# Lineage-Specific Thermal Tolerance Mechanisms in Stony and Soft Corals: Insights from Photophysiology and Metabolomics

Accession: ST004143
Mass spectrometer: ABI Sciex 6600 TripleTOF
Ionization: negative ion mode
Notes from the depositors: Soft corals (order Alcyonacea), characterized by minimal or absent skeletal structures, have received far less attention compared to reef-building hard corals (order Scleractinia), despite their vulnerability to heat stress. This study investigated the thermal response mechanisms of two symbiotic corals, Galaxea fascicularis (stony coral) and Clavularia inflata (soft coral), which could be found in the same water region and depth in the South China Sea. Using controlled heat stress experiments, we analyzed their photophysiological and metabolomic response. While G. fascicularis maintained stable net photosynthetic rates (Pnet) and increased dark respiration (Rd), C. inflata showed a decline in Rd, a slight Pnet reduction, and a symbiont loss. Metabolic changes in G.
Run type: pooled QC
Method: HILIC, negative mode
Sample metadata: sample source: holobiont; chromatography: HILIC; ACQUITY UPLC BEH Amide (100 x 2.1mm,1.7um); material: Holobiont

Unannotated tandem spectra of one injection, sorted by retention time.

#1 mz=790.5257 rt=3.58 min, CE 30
mz, Intensity (%)
790.5216, 100
670.2925, 1
482.3112, 1

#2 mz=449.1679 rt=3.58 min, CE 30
mz, Intensity (%)
412.9229, 100
59.0129, 30
266.0672, 16

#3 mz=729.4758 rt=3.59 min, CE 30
mz, Intensity (%)
685.4944, 100
657.5059, 71
729.4808, 40
669.2681, 36
657.4780, 33
669.2874, 19
685.4598, 9
685.5381, 9
116.9694, 7
61.9905, 4
419.0937, 3

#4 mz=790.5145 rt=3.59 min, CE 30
mz, Intensity (%)
790.5198, 100
241.0067, 1
670.3018, 1

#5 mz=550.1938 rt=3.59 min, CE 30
mz, Intensity (%)
175.0540, 100
520.2779, 20
300.1079, 9
59.0103, 5

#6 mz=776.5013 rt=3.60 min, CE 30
mz, Intensity (%)
776.5095, 100

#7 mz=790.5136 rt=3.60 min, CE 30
mz, Intensity (%)
790.5192, 100
776.5126, 6
670.3036, 1
241.0109, 1

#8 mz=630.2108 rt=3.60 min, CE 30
mz, Intensity (%)
630.2106, 100
464.3000, 86
586.2324, 84
415.1303, 55
392.0980, 49
348.1197, 37
392.1174, 29
152.9942, 24
415.1131, 10

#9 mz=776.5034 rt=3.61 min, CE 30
mz, Intensity (%)
776.5120, 100
774.0269, 1
241.0107, 1

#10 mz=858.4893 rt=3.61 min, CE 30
mz, Intensity (%)
776.5046, 100
798.4789, 74
858.4984, 39
840.4653, 4

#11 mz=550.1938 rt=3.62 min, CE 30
mz, Intensity (%)
175.0549, 100
476.3038, 16
491.3324, 7
395.2624, 6
476.3406, 4

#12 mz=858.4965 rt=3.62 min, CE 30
mz, Intensity (%)
798.4943, 100
776.5163, 74
858.4977, 46
814.3617, 15

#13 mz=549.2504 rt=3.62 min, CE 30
mz, Intensity (%)
486.2943, 100
71.0167, 48
161.0451, 43
89.0240, 42
149.0414, 42
513.7842, 26

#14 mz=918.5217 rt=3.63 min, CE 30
mz, Intensity (%)
858.4897, 100
798.4853, 20
798.4607, 15

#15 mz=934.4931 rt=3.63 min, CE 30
mz, Intensity (%)
874.4800, 100
814.4444, 12
817.4199, 12
890.4162, 8
934.4883, 5
890.4510, 5
811.9419, 4
874.4028, 3

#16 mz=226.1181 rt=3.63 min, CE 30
mz, Intensity (%)
107.0014, 100
65.9998, 20

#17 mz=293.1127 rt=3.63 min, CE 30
mz, Intensity (%)
120.9798, 100
221.1507, 90
87.0565, 71

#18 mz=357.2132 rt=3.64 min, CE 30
mz, Intensity (%)
340.1763, 100
59.0132, 97
130.0857, 82
61.9910, 28

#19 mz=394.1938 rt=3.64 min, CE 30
mz, Intensity (%)
350.1689, 100

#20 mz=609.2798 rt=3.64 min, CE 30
mz, Intensity (%)
549.2463, 100
152.0355, 8
161.0424, 6

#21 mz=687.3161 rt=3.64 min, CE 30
mz, Intensity (%)
289.1836, 100
289.1707, 71
397.1460, 55
415.1684, 28
687.3242, 18
118.9682, 8

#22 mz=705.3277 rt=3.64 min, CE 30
mz, Intensity (%)
415.1451, 100
397.1516, 70
289.1772, 60
289.1700, 36
397.1200, 21

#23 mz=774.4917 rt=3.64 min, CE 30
mz, Intensity (%)
774.4982, 100
59.0146, 3

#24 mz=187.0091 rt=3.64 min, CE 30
mz, Intensity (%)
99.0105, 100
59.0152, 96
143.0234, 75

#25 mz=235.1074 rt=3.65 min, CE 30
mz, Intensity (%)
136.9946, 100

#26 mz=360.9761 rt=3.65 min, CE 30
mz, Intensity (%)
217.0049, 100
59.0142, 67
173.0108, 58
203.0235, 37
156.9744, 27
60.0149, 14
219.0172, 6
202.9820, 6
158.9966, 6
61.9871, 3

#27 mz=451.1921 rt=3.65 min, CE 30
mz, Intensity (%)
223.1177, 100
251.1159, 79
276.1471, 40
348.1792, 32
295.1437, 24
321.1486, 12
59.0162, 8
42.0002, 6

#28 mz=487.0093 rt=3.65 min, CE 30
mz, Intensity (%)
203.0243, 100
217.0105, 54
201.0276, 52

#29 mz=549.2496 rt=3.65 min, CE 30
mz, Intensity (%)
179.0574, 100
119.0318, 82
161.0469, 47

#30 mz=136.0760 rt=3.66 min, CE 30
mz, Intensity (%)
136.0797, 100
106.0405, 88

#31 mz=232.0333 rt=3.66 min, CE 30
mz, Intensity (%)
61.9938, 100

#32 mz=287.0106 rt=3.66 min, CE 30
mz, Intensity (%)
129.0192, 100
145.0038, 11

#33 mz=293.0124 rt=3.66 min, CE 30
mz, Intensity (%)
138.9921, 100
221.1497, 95
120.9778, 53
230.9930, 46
171.9893, 32
143.9834, 22
256.9528, 19
231.0052, 18
215.9699, 18
43.0003, 12

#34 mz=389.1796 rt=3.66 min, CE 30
mz, Intensity (%)
59.0134, 100
315.1925, 92
223.0333, 16

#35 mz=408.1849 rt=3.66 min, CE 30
mz, Intensity (%)
223.1192, 100

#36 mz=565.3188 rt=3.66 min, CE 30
mz, Intensity (%)
437.2614, 100
152.9950, 47
557.3113, 5

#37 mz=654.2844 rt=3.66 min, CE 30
mz, Intensity (%)
654.2873, 100
594.2613, 69
594.2917, 65
485.2692, 31
262.0060, 29
485.2466, 23
594.2369, 17
280.0060, 9

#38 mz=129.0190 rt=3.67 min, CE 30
mz, Intensity (%)
43.0196, 100

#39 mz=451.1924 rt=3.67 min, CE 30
mz, Intensity (%)
251.1201, 100
223.1186, 65
348.1712, 45
282.1257, 22
275.1176, 18
249.1375, 17
295.1477, 11
282.1399, 11
42.0004, 10

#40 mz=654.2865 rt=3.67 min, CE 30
mz, Intensity (%)
594.2808, 100
538.2433, 69
507.2396, 44
557.3339, 39
594.2534, 20
654.2919, 8
280.0156, 5

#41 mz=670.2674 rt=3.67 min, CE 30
mz, Intensity (%)
554.2302, 100
295.9999, 32
295.9813, 24
610.2408, 23

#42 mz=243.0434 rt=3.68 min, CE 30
mz, Intensity (%)
59.0167, 100
61.9897, 74

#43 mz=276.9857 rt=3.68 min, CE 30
mz, Intensity (%)
216.9100, 100

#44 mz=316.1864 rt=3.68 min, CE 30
mz, Intensity (%)
59.0152, 100
130.0860, 69
242.1775, 14

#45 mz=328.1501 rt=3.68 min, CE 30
mz, Intensity (%)
241.1160, 100
84.0479, 20

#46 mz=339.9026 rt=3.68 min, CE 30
mz, Intensity (%)
248.9819, 100

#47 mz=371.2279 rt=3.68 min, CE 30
mz, Intensity (%)
327.2409, 100
152.0683, 43
371.2241, 40
130.0919, 35
59.0135, 11

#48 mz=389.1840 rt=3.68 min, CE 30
mz, Intensity (%)
225.9998, 100
59.0139, 61
203.0787, 38

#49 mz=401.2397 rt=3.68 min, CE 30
mz, Intensity (%)
327.2349, 100
383.0209, 43
357.2181, 42
371.2355, 35
341.0035, 27
258.9539, 24
59.0167, 17

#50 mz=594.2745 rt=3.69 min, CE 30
mz, Intensity (%)
594.2700, 100
262.0069, 36
558.3531, 26
507.2586, 25
152.9970, 22
280.0097, 7

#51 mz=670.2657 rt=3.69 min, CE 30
mz, Intensity (%)
670.2679, 100
295.9807, 22
